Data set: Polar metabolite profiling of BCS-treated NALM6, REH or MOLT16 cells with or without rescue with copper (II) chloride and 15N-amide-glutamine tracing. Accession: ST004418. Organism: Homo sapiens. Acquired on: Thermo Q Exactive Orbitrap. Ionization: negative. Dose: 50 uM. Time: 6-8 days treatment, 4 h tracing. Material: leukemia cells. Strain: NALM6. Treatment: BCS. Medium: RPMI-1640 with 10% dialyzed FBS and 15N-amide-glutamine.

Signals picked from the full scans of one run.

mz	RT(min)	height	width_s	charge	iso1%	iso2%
183.069	1.11	1.8e5	6	-	-	-
161.048	1.11	1.7e5	5	-	-	-
173.048	1.11	1.7e5	6	-	-	-
133.042	1.11	1.7e5	6	-	-	-
119.027	1.11	1.6e5	6	-	-	-
191.095	1.11	1.6e5	5	-	-	-
166.063	1.11	1.6e5	5	-	-	-
174.069	1.11	1.6e5	6	-	-	-
107.038	1.24	2.5e5	9	-	-	-
132.058	1.44	2.2e6	6	1	6	-
145.054	1.44	1.8e6	6	-	-	-
109.042	1.44	1.8e6	6	1	4	-
107.038	1.44	1.7e6	5	-	-	-
121.054	1.44	1.4e6	6	-	-	-
148.053	1.44	1.3e6	6	-	-	-
163.064	1.44	1.2e6	6	-	-	-
171.069	1.44	1.2e6	6	-	-	-
157.053	1.44	9.7e5	6	-	-	-
134.038	1.44	9.4e5	6	-	-	-
131.038	1.44	9.3e5	6	-	-	-
159.069	1.44	9.2e5	6	-	-	-
130.043	1.44	8.4e5	6	-	-	-
120.058	1.44	8.0e5	6	-	-	-
133.054	1.44	7.9e5	6	-	-	-
136.053	1.44	7.9e5	6	-	-	-
118.043	1.44	7.6e5	6	-	-	-
175.064	1.44	7.2e5	6	-	-	-
147.069	1.44	6.7e5	6	-	-	-
122.038	1.44	6.4e5	6	-	-	-
162.069	1.44	6.1e5	6	-	-	-
150.069	1.44	5.9e5	6	-	-	-
124.053	1.44	5.6e5	6	-	-	-
186.080	1.44	5.5e5	6	-	-	-
189.080	1.44	5.4e5	6	-	-	-
177.080	1.44	5.2e5	6	-	-	-
166.056	1.44	5.1e5	45	1	13	-
123.058	1.44	5.0e5	6	-	-	-
82.041	1.44	4.9e5	6	-	-	-
135.069	1.44	4.7e5	6	-	-	-
202.075	1.44	4.6e5	6	-	-	-
187.064	1.44	4.4e5	6	-	-	-
144.058	1.44	4.1e5	6	-	-	-
200.095	1.44	4.0e5	6	-	-	-
173.085	1.44	4.0e5	6	-	-	-
198.080	1.44	4.0e5	6	-	-	-
216.090	1.44	3.8e5	6	-	-	-
160.053	1.44	3.8e5	6	-	-	-
149.048	1.44	3.7e5	6	-	-	-
172.064	1.44	3.4e5	6	-	-	-
146.074	1.44	3.4e5	6	-	-	-
161.048	1.44	3.3e5	6	-	-	-
95.025	1.44	3.3e5	6	-	-	-
201.079	1.44	3.2e5	6	-	-	-
184.064	1.44	3.2e5	6	-	-	-
225.090	1.44	3.2e5	3	-	-	-
121.042	1.44	3.1e5	6	-	-	-
210.080	1.44	3.0e5	6	-	-	-
179.059	1.44	3.0e5	6	-	-	-
185.084	1.44	3.0e5	6	-	-	-
119.027	1.44	2.9e5	6	-	-	-
178.064	1.44	2.9e5	6	-	-	-
173.048	1.44	2.8e5	6	-	-	-
133.042	1.44	2.6e5	6	-	-	-
214.074	1.44	2.6e5	6	-	-	-
228.090	1.44	2.6e5	3	-	-	-
174.069	1.44	2.6e5	6	-	-	-
160.064	1.44	2.6e5	6	-	-	-
105.047	1.44	2.5e5	6	-	-	-
138.069	1.44	2.5e5	6	-	-	-
166.063	1.44	2.5e5	6	-	-	-
161.085	1.44	2.4e5	6	-	-	-
203.095	1.44	2.4e5	6	-	-	-
191.095	1.44	2.4e5	6	-	-	-
193.074	1.44	2.3e5	6	-	-	-
183.069	1.44	2.3e5	6	-	-	-
116.027	1.44	2.3e5	6	-	-	-
107.026	1.44	2.3e5	6	-	-	-
190.075	1.44	2.3e5	6	-	-	-
212.095	1.44	2.3e5	6	-	-	-
255.101	1.44	2.3e5	3	-	-	-
97.041	1.44	2.2e5	6	-	-	-
135.058	1.44	2.2e5	6	-	-	-
146.038	1.44	2.1e5	6	-	-	-
156.058	1.44	2.1e5	6	-	-	-
110.038	1.44	2.0e5	6	-	-	-
196.064	1.44	1.9e5	6	-	-	-
164.048	1.44	1.9e5	6	-	-	-
213.091	1.44	1.9e5	6	-	-	-
205.074	1.44	1.9e5	6	-	-	-
134.074	1.44	1.9e5	6	-	-	-
174.080	1.44	1.9e5	6	-	-	-
243.101	1.44	1.8e5	3	-	-	-
230.106	1.44	1.8e5	3	-	-	-
237.090	1.44	1.8e5	3	-	-	-
158.074	1.44	1.8e5	6	-	-	-
125.037	1.44	1.8e5	6	-	-	-
232.925	1.44	1.7e5	4	-	-	-
113.037	1.44	1.7e5	6	-	-	-
176.084	1.44	1.7e5	6	-	-	-
211.075	1.44	1.6e5	6	-	-	-
90.010	1.44	1.6e5	5	-	-	-
242.106	1.44	1.6e5	3	-	-	-
241.085	1.44	1.6e5	3	-	-	-
108.058	1.44	1.6e5	6	-	-	-
204.090	1.44	1.5e5	6	-	-	-
164.084	1.44	1.5e5	6	-	-	-
269.116	1.44	1.5e5	3	-	-	-
819.520	1.67	3.4e5	12	1	57	-
773.536	1.67	2.0e5	15	-	-	-
821.534	1.67	1.7e5	12	1	44	-
867.519	1.67	1.6e5	9	-	-	-
865.505	1.67	1.6e5	12	1	66	-
484.307	1.70	5.9e5	11	1	21	5
810.531	1.70	5.9e5	15	1	45	-
836.546	1.70	4.3e5	13	1	47	-
98.398	1.70	1.9e5	10	-	-	-
788.547	1.72	1.8e6	16	1	45	17
654.304	1.72	1.2e6	10	1	26	5
883.536	1.72	9.5e5	16	1	51	-
747.520	1.72	6.9e5	15	-	-	-
748.529	1.72	6.1e5	20	-	-	-
834.531	1.72	4.8e5	15	1	75	-
812.547	1.72	4.4e5	16	1	45	-
857.520	1.72	3.5e5	15	1	53	-
838.561	1.72	3.0e5	16	1	49	-
861.552	1.72	2.3e5	16	1	54	-
774.540	1.72	2.2e5	18	-	-	-
534.304	1.72	1.7e5	13	1	32	-
626.273	1.72	1.7e5	9	1	32	-
312.292	1.74	6.6e5	14	1	24	-
332.175	1.74	2.2e5	12	2	51	-
328.287	1.74	1.9e5	11	-	-	-
434.310	1.74	1.8e5	10	1	27	-
282.281	1.74	1.8e5	10	-	-	-
265.149	1.74	1.5e6	15	1	16	6
311.169	1.74	1.4e6	19	1	23	-
767.545	1.74	8.4e5	56	-	-	-
339.200	1.74	6.7e5	15	1	22	-
284.260	1.74	6.6e5	12	1	16	-
764.525	1.74	6.2e5	31	-	-	-
786.531	1.74	3.3e5	18	-	-	-
760.516	1.74	2.9e5	16	-	-	-
746.515	1.74	2.7e5	28	-	-	-
849.606	1.74	2.2e5	62	-	-	-
269.249	1.77	3.3e5	16	1	24	-
298.944	1.79	8.1e5	11	-	-	-
281.249	1.79	7.7e5	15	1	20	-
297.154	1.79	6.8e5	16	-	-	-
326.188	1.79	5.8e5	16	1	14	-
742.541	1.79	4.3e5	48	-	-	-
423.021	1.79	4.2e5	6	-	-	-
379.028	1.79	4.2e5	20	-	-	-
765.529	1.79	3.0e5	25	-	-	-
738.510	1.79	2.6e5	18	-	-	-
122.993	1.79	2.5e5	10	-	-	-
393.769	1.79	2.2e5	5	2	56	-
279.161	1.79	2.2e5	12	-	-	-
378.819	1.79	1.9e5	8	-	-	-
689.153	1.79	1.9e5	7	-	-	-
456.965	1.79	1.8e5	12	-	-	-
422.775	1.79	1.6e5	5	-	-	-
379.033	1.81	7.0e5	21	-	-	-
423.027	1.81	6.8e5	22	-	-	-
305.019	1.81	2.8e5	15	-	-	-
347.035	1.82	1.8e6	17	-	-	-
842.557	1.82	9.1e5	41	-	-	-
243.017	1.82	6.2e5	20	-	-	-
224.003	1.82	5.8e5	12	-	-	-
391.025	1.82	5.8e5	18	1	15	-
241.218	1.82	4.2e5	16	-	-	-
447.136	1.82	4.1e5	12	1	25	-
422.768	1.82	3.4e5	14	-	-	-
848.602	1.82	3.2e5	91	-	-	-
422.959	1.82	3.1e5	17	-	-	-
257.990	1.82	2.5e5	15	-	-	-
179.018	1.82	2.4e5	22	-	-	-
828.576	1.82	2.4e5	22	-	-	-
336.013	1.82	1.9e5	9	-	-	-
108.005	1.82	1.8e5	16	-	-	-
135.988	1.82	1.7e5	20	-	-	-
327.181	1.82	1.7e5	10	-	-	-
820.573	1.84	2.1e6	63	1	46	-
766.541	1.84	2.0e6	51	-	-	-
155.002	1.84	1.6e6	22	1	8	-
722.515	1.84	9.4e5	42	1	41	14
792.541	1.84	7.5e5	47	1	52	-
870.588	1.84	7.3e5	47	1	46	25
750.546	1.84	5.6e5	51	1	51	-
212.003	1.84	3.8e5	19	-	-	-
819.560	1.84	3.5e5	41	-	-	-
350.013	1.84	3.5e5	12	-	-	-
244.009	1.84	3.3e5	15	-	-	-
168.968	1.84	3.3e5	19	-	-	-
749.533	1.84	2.9e5	22	-	-	-
426.988	1.84	2.4e5	13	-	-	-
226.007	1.84	2.1e5	7	-	-	-
228.024	1.84	2.0e5	13	-	-	-
269.213	1.84	1.9e5	8	-	-	-
827.566	1.84	1.7e5	34	-	-	-
806.593	1.84	1.7e5	12	-	-	-
